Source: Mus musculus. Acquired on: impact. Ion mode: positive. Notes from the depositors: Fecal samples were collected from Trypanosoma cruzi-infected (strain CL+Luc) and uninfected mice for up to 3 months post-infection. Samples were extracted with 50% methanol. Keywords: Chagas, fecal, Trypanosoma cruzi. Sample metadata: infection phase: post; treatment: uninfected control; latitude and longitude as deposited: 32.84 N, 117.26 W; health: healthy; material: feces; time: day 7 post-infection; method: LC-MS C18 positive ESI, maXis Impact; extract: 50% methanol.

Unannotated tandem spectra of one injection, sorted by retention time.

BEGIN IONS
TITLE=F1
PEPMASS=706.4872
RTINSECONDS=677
117.096 6
175.136 5
380.251 6
389.253 7
409.269 9
438.291 11
447.295 10
467.312 8
496.332 8
505.334 7
525.354 6
563.377 7
621.418 7
679.463 9
686.804 13
687.138 16
687.474 6
706.488 100
END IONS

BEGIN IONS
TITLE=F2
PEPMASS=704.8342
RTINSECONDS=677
117.096 17
380.249 18
389.253 23
409.270 19
438.291 23
447.294 27
467.312 22
496.334 18
505.337 24
563.378 23
621.422 21
679.462 27
686.807 30
687.143 22
701.481 66
701.816 100
702.150 61
702.485 33
END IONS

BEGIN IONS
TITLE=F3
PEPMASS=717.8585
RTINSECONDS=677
117.096 86
175.137 62
389.254 61
402.262 74
409.268 64
431.282 80
433.280 66
438.290 100
447.294 86
460.303 86
467.312 71
489.325 83
496.334 64
505.337 65
518.346 71
549.364 61
665.445 78
679.460 78
END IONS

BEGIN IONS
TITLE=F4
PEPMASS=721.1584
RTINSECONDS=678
117.095 5
380.247 4
389.252 4
402.260 4
409.269 4
431.280 6
433.277 4
438.288 5
447.293 5
460.303 5
467.310 4
489.321 4
496.331 4
505.334 4
518.344 4
621.417 4
679.456 4
721.159 100
END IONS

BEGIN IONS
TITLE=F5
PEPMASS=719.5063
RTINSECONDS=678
117.095 98
175.136 85
389.251 77
431.281 79
433.275 90
438.288 97
447.292 92
460.303 97
467.311 89
489.321 95
491.319 73
505.335 98
549.361 73
563.376 74
607.399 73
621.417 91
665.445 79
679.458 100
END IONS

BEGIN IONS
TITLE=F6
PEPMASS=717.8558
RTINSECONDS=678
117.095 83
175.136 71
389.249 73
402.260 96
409.266 77
431.281 86
433.276 91
438.287 79
447.292 92
460.302 86
467.309 100
489.322 96
496.330 73
505.334 86
563.374 73
621.416 80
665.442 77
679.458 99
END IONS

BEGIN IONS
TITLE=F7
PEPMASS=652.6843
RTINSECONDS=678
117.095 5
133.090 4
417.261 4
425.264 4
446.283 4
453.291 6
467.308 4
475.305 4
496.323 3
505.330 4
526.340 4
526.843 4
562.376 5
577.377 4
649.179 7
649.427 6
649.675 3
652.684 100
END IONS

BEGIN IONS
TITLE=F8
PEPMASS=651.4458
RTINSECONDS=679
117.096 49
133.091 45
417.264 35
446.281 43
453.298 48
461.295 36
468.306 37
482.317 42
519.327 36
533.347 36
555.367 39
562.368 36
648.430 54
648.927 78
649.181 100
649.434 78
649.682 46
651.440 44
END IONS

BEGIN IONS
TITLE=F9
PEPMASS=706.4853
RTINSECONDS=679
117.095 5
175.136 4
380.247 5
389.252 6
409.268 9
438.290 9
438.791 4
447.293 9
467.310 9
467.810 4
496.332 7
505.334 7
525.352 6
554.372 4
563.377 6
621.417 8
679.460 8
706.485 100
END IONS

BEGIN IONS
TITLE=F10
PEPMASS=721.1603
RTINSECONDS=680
117.095 5
389.252 4
402.260 5
409.270 4
431.280 4
433.278 4
438.290 4
447.291 4
460.302 4
467.310 5
489.324 4
496.331 4
518.344 4
563.377 3
621.419 4
665.444 4
679.459 4
721.161 100
END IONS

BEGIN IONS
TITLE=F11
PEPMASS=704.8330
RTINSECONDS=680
117.095 55
175.137 56
380.247 48
389.253 77
409.269 74
438.290 79
447.293 100
467.310 87
467.811 43
496.331 73
505.335 82
525.352 51
563.376 73
621.418 77
679.460 85
701.480 46
701.812 82
702.148 46
END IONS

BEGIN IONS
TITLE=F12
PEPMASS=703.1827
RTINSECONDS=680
117.095 53
175.136 44
380.248 58
389.253 61
409.269 84
438.289 100
438.791 43
447.294 85
467.309 78
467.811 41
496.331 70
496.833 41
505.335 70
525.352 59
563.376 63
621.417 65
679.461 82
701.480 65
END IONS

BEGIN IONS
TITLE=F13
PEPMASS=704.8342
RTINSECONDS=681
117.095 68
175.137 56
380.247 55
389.254 81
409.269 78
438.290 87
438.792 37
447.294 100
467.310 77
467.812 43
496.331 83
496.833 40
505.335 88
525.351 65
563.377 82
621.419 87
679.460 90
680.463 37
END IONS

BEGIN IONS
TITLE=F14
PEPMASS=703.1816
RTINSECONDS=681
117.096 57
175.137 43
380.248 61
389.254 71
409.269 90
438.290 100
438.791 47
447.294 99
467.311 93
467.812 47
496.331 90
496.832 44
505.335 92
525.353 66
563.377 74
621.418 80
679.460 93
700.217 49
END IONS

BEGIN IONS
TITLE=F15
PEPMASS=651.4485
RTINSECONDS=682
157.127 50
431.280 63
438.291 76
447.282 78
460.297 59
496.334 54
505.328 57
526.343 69
540.358 64
547.364 62
554.370 56
562.369 51
621.410 59
625.381 54
648.430 100
648.938 61
649.178 63
649.441 96
END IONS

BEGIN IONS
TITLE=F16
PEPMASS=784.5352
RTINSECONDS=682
117.096 4
175.136 5
409.268 4
438.290 5
439.280 5
447.294 5
468.300 4
496.331 4
497.322 5
505.336 4
526.340 3
555.366 3
563.377 3
584.384 3
621.417 4
679.457 4
737.504 3
784.537 100
END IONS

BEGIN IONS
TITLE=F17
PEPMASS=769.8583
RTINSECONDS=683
99.086 4
117.095 4
175.137 4
417.266 4
438.289 3
446.289 5
447.297 4
467.312 4
475.310 4
496.330 4
504.329 4
505.336 4
533.354 3
621.419 4
679.465 4
737.505 4
753.498 3
769.861 100
END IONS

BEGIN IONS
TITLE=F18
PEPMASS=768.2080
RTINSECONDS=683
117.096 100
157.126 75
175.137 85
389.252 65
409.270 73
417.270 63
438.287 60
446.291 72
447.294 86
467.312 68
475.309 64
504.330 67
505.336 76
562.371 62
621.420 76
737.497 67
765.188 96
765.525 73
END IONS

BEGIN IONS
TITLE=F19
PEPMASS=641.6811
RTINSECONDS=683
117.096 5
133.089 3
409.266 4
424.273 3
431.281 4
453.291 4
461.292 3
482.321 4
490.316 3
497.324 3
519.339 4
525.351 3
540.360 3
547.362 3
548.354 4
555.372 3
638.427 3
641.680 100
END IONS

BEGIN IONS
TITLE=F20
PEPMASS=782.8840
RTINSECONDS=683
117.096 100
157.127 64
175.137 65
177.121 51
409.267 50
410.262 51
447.293 60
467.310 68
468.304 61
497.321 77
505.334 55
526.344 62
555.365 59
563.374 51
621.418 63
706.482 56
737.501 57
739.489 55
END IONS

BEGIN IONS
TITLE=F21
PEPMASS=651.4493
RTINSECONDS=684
115.079 52
117.096 86
133.090 56
175.137 64
373.235 65
409.267 75
438.288 59
446.286 53
447.290 53
467.311 84
496.331 64
505.328 73
525.352 59
526.349 57
570.368 57
591.393 61
621.413 56
648.442 100
END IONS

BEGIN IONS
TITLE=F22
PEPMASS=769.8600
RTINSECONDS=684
117.095 4
157.126 3
175.137 4
388.245 3
389.253 3
409.269 4
417.266 3
438.291 4
446.289 4
447.297 4
467.309 4
475.307 4
505.334 5
533.348 4
563.377 4
621.418 4
753.500 3
769.861 100
END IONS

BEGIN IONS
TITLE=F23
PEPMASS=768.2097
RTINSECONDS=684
117.095 100
157.126 61
175.137 64
389.252 59
438.289 50
446.288 65
447.294 84
467.310 53
475.307 69
504.331 83
505.336 51
533.348 58
563.381 50
621.419 70
679.463 50
721.160 52
737.501 67
753.499 50
END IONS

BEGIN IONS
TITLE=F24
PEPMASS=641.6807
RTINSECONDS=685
157.127 4
395.253 4
418.255 4
446.285 4
453.302 4
460.300 3
489.329 5
490.316 4
505.330 4
518.341 4
525.354 4
547.368 5
555.365 4
562.377 4
569.378 4
584.385 4
639.392 4
641.680 100
END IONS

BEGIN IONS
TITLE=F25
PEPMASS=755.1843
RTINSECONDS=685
117.096 5
175.137 4
409.271 4
424.274 4
438.292 4
447.295 4
453.294 4
467.312 4
482.315 5
505.334 3
511.339 4
540.356 3
621.421 4
679.459 4
706.150 6
706.485 7
706.824 7
755.185 100
END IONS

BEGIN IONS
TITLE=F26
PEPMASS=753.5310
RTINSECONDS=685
115.080 41
117.095 52
175.137 49
409.269 47
424.273 42
438.290 40
453.298 43
467.311 45
482.316 45
511.337 44
621.417 42
679.458 47
706.148 73
706.487 80
706.818 41
750.180 59
750.514 100
750.849 63
END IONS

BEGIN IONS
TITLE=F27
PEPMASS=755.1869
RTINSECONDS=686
99.085 4
117.095 5
395.256 4
409.270 4
419.264 4
424.276 4
438.290 6
453.295 5
467.312 5
482.317 6
496.330 4
505.337 4
511.337 5
525.352 4
706.153 4
706.487 8
737.504 5
755.186 100
END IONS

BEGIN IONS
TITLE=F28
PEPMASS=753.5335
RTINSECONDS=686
117.095 73
175.137 55
419.261 49
424.276 66
438.289 59
447.294 52
453.295 55
467.312 60
482.316 60
511.337 56
540.357 54
679.459 56
706.151 59
706.486 100
737.502 53
750.174 62
750.515 83
750.847 56
END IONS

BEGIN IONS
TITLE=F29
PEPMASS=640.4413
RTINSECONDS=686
117.095 75
175.134 73
305.162 66
373.238 63
409.265 64
431.285 82
460.300 77
467.310 100
467.810 75
496.328 70
505.326 76
511.334 69
525.346 68
547.367 89
563.369 96
621.415 84
637.929 67
638.173 72
END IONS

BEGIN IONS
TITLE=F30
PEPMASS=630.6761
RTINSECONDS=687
117.096 4
133.093 3
158.970 4
175.139 3
226.955 8
389.255 3
395.255 3
432.273 3
460.307 3
482.312 4
489.327 4
490.324 3
505.331 3
518.343 4
547.368 5
548.360 4
627.164 4
630.675 100
END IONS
